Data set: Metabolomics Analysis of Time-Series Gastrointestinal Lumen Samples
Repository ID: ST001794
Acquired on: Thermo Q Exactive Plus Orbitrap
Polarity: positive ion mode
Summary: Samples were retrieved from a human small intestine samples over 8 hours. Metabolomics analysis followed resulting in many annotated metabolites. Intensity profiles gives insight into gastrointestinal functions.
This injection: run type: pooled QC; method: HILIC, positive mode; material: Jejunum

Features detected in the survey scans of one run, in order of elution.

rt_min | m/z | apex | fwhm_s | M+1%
14.28 | 135.1020 | 7.6e5 | 4 | -
14.29 | 60.0448 | 1.9e6 | 3 | -
14.29 | 101.0793 | 6.7e5 | 2 | -
14.29 | 77.0387 | 2.7e6 | 2 | -
14.29 | 214.1448 | 6.6e5 | 4 | -
14.29 | 142.0042 | 2.4e5 | 9 | -
14.30 | 113.1076 | 4.6e5 | 3 | -
14.30 | 214.1509 | 4.5e5 | 2 | -
14.30 | 122.0968 | 1.6e6 | 3 | -
14.30 | 80.0497 | 2.5e5 | 36 | -
14.33 | 83.0606 | 9.4e5 | 3 | -
14.33 | 135.1019 | 8.0e5 | 2 | -
14.33 | 214.0362 | 5.2e5 | 1 | -
14.34 | 214.1441 | 4.4e5 | 1 | -
14.34 | 83.0606 | 9.1e5 | 1 | -
14.35 | 60.0447 | 1.5e6 | 5 | -
14.35 | 84.0810 | 1.4e6 | 6 | -
14.36 | 101.0793 | 6.7e5 | 5 | -
14.36 | 113.1076 | 4.2e5 | 7 | -
14.36 | 214.0322 | 7.3e5 | 4 | -
14.37 | 95.0494 | 5.9e5 | 10 | -
14.37 | 61.0400 | 3.1e5 | 9 | -
14.40 | 102.1280 | 6.2e5 | 3 | -
14.40 | 214.0313 | 6.7e5 | 4 | 12
14.41 | 135.1020 | 1.0e6 | 7 | -
14.41 | 114.0917 | 4.6e5 | 18 | -
14.42 | 101.0793 | 6.1e5 | 3 | -
14.44 | 102.1280 | 6.2e5 | 6 | -
14.44 | 75.1000 | 3.7e5 | 6 | -
14.45 | 214.0357 | 5.7e5 | 1 | -
14.45 | 214.0807 | 1.3e6 | 20 | -
14.45 | 77.0387 | 2.3e6 | 4 | 7
14.46 | 122.0968 | 1.6e6 | 17 | -
14.47 | 60.0448 | 1.2e6 | 3 | -
14.47 | 83.0606 | 9.1e5 | 3 | -
14.47 | 77.0387 | 1.9e6 | 1 | -
14.47 | 101.0794 | 7.2e5 | 3 | -
14.48 | 214.0310 | 7.1e5 | 4 | -
14.48 | 214.1507 | 5.1e5 | 2 | -
14.49 | 95.0494 | 5.3e5 | 5 | -
14.49 | 113.1076 | 3.6e5 | 8 | -
14.50 | 214.1471 | 7.1e5 | 15 | 14
14.51 | 84.0810 | 5.7e5 | 3 | -
14.52 | 111.0920 | 4.9e5 | 8 | -
14.54 | 135.1019 | 8.2e5 | 3 | -
14.54 | 79.0214 | 2.4e5 | 11 | -
14.54 | 114.0917 | 4.5e5 | 8 | -
14.55 | 95.0494 | 5.4e5 | 7 | -
14.56 | 101.0793 | 6.4e5 | 1 | -
14.56 | 135.1019 | 9.4e5 | 1 | -
14.56 | 102.1280 | 5.6e5 | 3 | -
14.57 | 77.0387 | 1.6e6 | 2 | -
14.57 | 214.1506 | 3.8e5 | 1 | -
14.58 | 102.1280 | 5.5e5 | 3 | -
14.59 | 214.1445 | 5.1e5 | 6 | -
14.59 | 135.1020 | 8.7e5 | 4 | -
14.59 | 60.0448 | 8.7e5 | 5 | -
14.60 | 214.0333 | 6.5e5 | 9 | 13
14.61 | 214.0807 | 1.0e6 | 4 | -
14.61 | 101.0793 | 6.8e5 | 2 | -
14.62 | 214.1501 | 5.1e5 | 3 | -
14.62 | 198.1812 | 2.6e5 | 2 | -
14.62 | 77.0387 | 2.1e6 | 5 | -
14.62 | 113.1076 | 2.7e5 | 7 | -
14.62 | 101.0793 | 6.6e5 | 1 | -
14.63 | 83.0606 | 7.1e5 | 4 | -
14.66 | 135.1020 | 8.3e5 | 2 | -
14.66 | 102.1280 | 5.4e5 | 3 | 11
14.67 | 95.0494 | 4.4e5 | 2 | -
14.68 | 198.1773 | 2.6e5 | 15 | -
14.68 | 77.0387 | 1.9e6 | 2 | -
14.68 | 60.0448 | 8.0e5 | 2 | -
14.68 | 214.0309 | 5.8e5 | 3 | -
14.68 | 111.0920 | 4.5e5 | 6 | -
14.68 | 214.0677 | 2.4e5 | 3 | -
14.69 | 122.0968 | 1.6e6 | 7 | -
14.69 | 95.0494 | 4.5e5 | 1 | -
14.69 | 60.0448 | 7.8e5 | 2 | -
14.70 | 77.0387 | 2.0e6 | 1 | -
14.71 | 101.0793 | 6.9e5 | 8 | -
14.71 | 83.0606 | 5.9e5 | 2 | -
14.71 | 214.1471 | 6.7e5 | 16 | -
14.71 | 95.0494 | 5.0e5 | 3 | -
14.71 | 113.1076 | 2.9e5 | 5 | -
14.72 | 114.0917 | 4.3e5 | 2 | 7
14.73 | 214.1505 | 4.1e5 | 2 | -
14.74 | 60.0447 | 7.9e5 | 2 | -
14.75 | 111.0920 | 3.8e5 | 3 | -
14.75 | 92.0371 | 2.9e5 | 4 | -
14.77 | 83.0606 | 6.1e5 | 4 | -
14.78 | 95.0494 | 4.1e5 | 2 | -
14.78 | 214.0315 | 6.3e5 | 2 | -
14.79 | 135.1019 | 9.3e5 | 6 | -
14.79 | 95.0494 | 4.7e5 | 2 | -
14.80 | 102.1280 | 5.1e5 | 8 | -
14.80 | 214.0351 | 5.1e5 | 2 | -
14.80 | 80.0497 | 2.6e5 | 21 | -
14.81 | 60.0448 | 8.0e5 | 2 | -
14.82 | 122.0968 | 1.7e6 | 5 | -
14.82 | 83.0606 | 6.3e5 | 5 | -
